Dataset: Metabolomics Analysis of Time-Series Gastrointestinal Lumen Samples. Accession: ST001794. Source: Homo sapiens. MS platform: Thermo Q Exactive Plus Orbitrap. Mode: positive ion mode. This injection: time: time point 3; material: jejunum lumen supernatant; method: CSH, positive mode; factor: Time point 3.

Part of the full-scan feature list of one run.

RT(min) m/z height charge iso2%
10.96 626.352 1.1e5 - -
10.96 850.789 1.1e5 - -
10.96 824.774 1.1e5 1 -
10.97 881.761 1.6e5 1 -
10.97 319.245 1.1e5 - -
10.97 381.299 1.0e5 - -
10.99 214.117 1.5e5 - -
10.99 252.047 2.4e5 - -
10.99 366.375 1.4e5 - -
11.00 422.328 1.4e5 - -
11.00 196.120 1.2e5 - -
11.00 360.325 1.1e5 - -
11.01 125.108 6.1e5 - -
11.01 352.247 1.4e5 - -
11.01 278.249 1.0e5 - -
11.02 488.874 4.4e5 - -
11.02 321.261 1.8e5 - -
11.02 786.842 1.2e5 - -
11.02 284.994 9.9e4 - -
11.03 153.139 3.1e5 - -
11.04 196.181 1.6e5 - -
11.05 498.903 3.4e5 - -
11.05 214.118 1.6e5 - -
11.05 548.830 1.1e5 - -
11.05 159.027 1.9e5 - -
11.05 214.954 1.6e5 - -
11.06 218.152 1.2e5 - -
11.08 803.547 6.1e5 1 -
11.08 352.899 5.4e5 - -
11.08 225.210 5.0e5 - -
11.08 209.202 2.2e5 - -
11.08 378.299 1.6e5 - -
11.08 490.872 1.6e5 - -
11.08 132.139 1.2e5 - -
11.08 379.918 1.2e5 - -
11.08 164.137 1.0e5 - -
11.12 534.454 1.7e5 - -
11.12 199.181 1.1e5 - -
11.12 196.181 1.8e5 - -
11.12 213.229 1.8e5 - -
